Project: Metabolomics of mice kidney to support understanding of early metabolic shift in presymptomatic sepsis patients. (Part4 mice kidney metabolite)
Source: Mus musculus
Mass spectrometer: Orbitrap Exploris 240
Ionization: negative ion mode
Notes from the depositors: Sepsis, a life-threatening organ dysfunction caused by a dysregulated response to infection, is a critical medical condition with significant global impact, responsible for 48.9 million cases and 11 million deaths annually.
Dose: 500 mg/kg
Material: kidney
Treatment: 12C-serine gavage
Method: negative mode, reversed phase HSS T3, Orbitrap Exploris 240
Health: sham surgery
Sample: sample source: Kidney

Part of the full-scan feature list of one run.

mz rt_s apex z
819.429 382 2.3e5 2
458.226 382 2.1e5 -
290.115 382 1.9e5 -
724.880 382 1.6e5 2
121.029 382 1.4e5 -
431.194 382 1.0e5 -
710.316 382 7.7e4 -
427.174 382 7.7e4 -
571.799 382 6.9e4 2
505.192 382 5.7e4 -
165.019 382 2.9e5 1
779.377 382 2.8e5 2
910.465 382 9.3e4 1
689.337 382 8.9e4 -
632.355 382 7.4e4 -
472.278 382 7.0e4 -
882.982 382 6.6e4 2
804.901 382 6.3e4 -
387.188 382 6.2e4 -
626.320 382 5.4e4 -
317.126 383 3.0e5 1
408.062 383 1.5e5 -
969.466 383 1.0e5 1
485.223 383 8.7e4 -
398.034 383 8.2e4 -
260.104 383 8.2e4 -
366.167 383 7.9e4 -
652.771 383 6.6e4 -
407.207 383 5.9e4 -
447.224 384 3.9e5 1
561.217 384 3.7e5 1
401.204 384 2.3e5 -
327.135 384 2.1e5 -
478.181 384 1.8e5 -
331.141 384 1.4e5 -
803.366 384 8.5e4 2
510.219 384 6.7e4 -
449.205 384 6.2e4 -
350.172 384 5.7e4 -
966.420 384 5.1e4 1
444.196 384 1.2e5 -
431.215 384 5.6e4 -
391.116 385 2.3e5 -
277.123 385 1.8e5 -
274.120 385 1.2e5 -
358.198 385 1.2e5 -
313.100 385 1.0e5 -
344.219 385 9.2e4 -
592.303 385 6.8e4 -
304.130 386 3.0e5 1
602.266 386 1.5e5 -
524.249 386 1.3e5 1
300.193 386 1.2e5 -
406.050 386 1.1e5 -
699.406 386 9.5e4 1
414.186 386 8.8e4 -
466.144 386 7.6e4 -
488.273 386 7.6e4 -
336.170 386 7.1e4 -
334.177 386 6.9e4 -
418.124 386 5.5e4 -
551.269 386 5.3e4 -
527.320 386 1.1e5 -
508.292 386 9.7e4 -
175.061 386 8.5e4 -
576.265 386 7.8e4 -
955.962 386 6.7e4 2
967.475 386 6.3e4 2
651.850 386 6.1e4 2
519.208 386 5.7e4 -
428.195 386 5.5e4 -
275.023 386 5.4e4 -
460.192 387 1.8e5 -
360.177 387 1.7e5 -
407.144 387 1.7e5 -
438.073 387 1.4e5 -
382.175 387 1.3e5 -
134.061 387 1.2e5 -
428.044 387 1.1e5 -
393.075 387 1.1e5 -
778.932 387 1.1e5 2
383.047 387 9.4e4 -
361.138 387 8.1e4 -
346.198 387 7.6e4 -
587.308 387 7.5e4 -
586.307 387 7.2e4 -
331.036 388 3.0e5 -
356.984 388 1.5e5 -
278.125 388 1.4e5 -
213.964 388 1.4e5 -
270.093 388 1.4e5 -
158.082 388 1.3e5 -
369.009 388 1.3e5 -
321.007 388 1.3e5 -
765.932 388 9.9e4 2
358.981 388 9.6e4 -
346.112 388 6.3e4 -
427.220 388 5.9e4 -
172.098 388 5.1e4 -
534.294 388 2.8e5 -
332.125 388 2.0e5 -
390.134 388 1.6e5 -
314.209 388 1.3e5 -
330.204 388 1.1e5 -
389.223 388 1.0e5 -
167.035 388 8.9e4 -
392.183 388 8.6e4 -
504.127 388 5.9e4 -
543.278 388 5.3e4 -
508.255 389 3.1e5 -
378.065 389 2.4e5 -
535.274 389 1.5e5 -
518.283 389 1.5e5 -
357.214 389 1.4e5 -
472.278 389 1.0e5 -
417.229 389 9.0e4 -
562.300 389 7.2e4 -
406.198 389 7.0e4 -
429.199 389 6.2e4 -
332.165 390 3.9e5 -
898.501 390 2.7e5 1
375.171 390 1.1e5 -
446.158 390 1.1e5 -
428.251 390 9.2e4 -
545.237 390 6.6e4 -
891.479 390 5.9e4 -
375.120 390 3.2e5 -
396.022 390 2.4e5 -
582.277 390 9.5e4 -
533.306 390 6.2e4 -
297.105 390 5.3e4 -
516.315 391 3.4e5 -
644.305 391 2.0e5 1
681.840 391 1.6e5 -
953.616 391 1.2e5 -
271.166 391 9.4e4 -
112.989 391 7.1e4 -
507.319 391 6.6e4 -
253.919 391 6.4e4 -
833.383 391 5.5e4 -
257.049 391 5.1e4 -
377.133 392 3.4e5 -
151.040 392 2.6e5 -
363.065 392 2.2e5 -
318.110 392 1.9e5 -
331.128 392 1.8e5 -
649.394 392 1.7e5 1
388.005 392 1.7e5 -
465.200 392 1.5e5 -
390.170 392 1.3e5 -
421.223 392 1.3e5 1
307.130 392 1.2e5 -
809.894 392 1.2e5 2
399.115 392 9.8e4 -
390.002 392 8.7e4 -
796.362 392 8.7e4 -
448.241 392 8.4e4 -
362.057 392 7.3e4 -
391.010 392 5.6e4 -
295.112 392 4.4e5 1
743.912 392 3.7e5 2
598.235 392 2.2e5 1
843.911 392 2.1e5 2
547.237 392 1.3e5 -
364.188 392 1.3e5 -
353.036 392 1.2e5 -
365.065 392 1.0e5 -
671.342 392 9.9e4 -
389.013 392 9.5e4 -
406.067 392 7.3e4 -
785.941 392 7.2e4 2
482.262 392 6.8e4 -
431.052 392 6.6e4 -
443.252 392 5.9e4 -
865.911 392 5.9e4 2
478.181 392 5.7e4 -
654.395 392 5.4e4 -
358.198 393 4.4e5 1
599.274 393 4.4e5 2
785.898 393 3.9e5 2
188.093 393 3.5e5 -
489.236 393 3.2e5 1
634.811 393 2.4e5 2
520.218 393 1.7e5 1
484.242 393 8.4e4 -
137.024 393 8.1e4 -
385.246 394 3.4e5 1
499.239 394 2.6e5 -
457.192 394 1.5e5 -
403.199 394 8.7e4 -
770.444 394 8.3e4 -
515.233 394 5.7e4 -
784.818 394 1.7e5 2
780.916 394 1.2e5 2
953.521 394 9.9e4 -
401.241 394 9.1e4 -
408.178 394 7.1e4 -
512.196 394 7.0e4 -
590.212 394 6.2e4 -
372.214 394 5.7e4 -
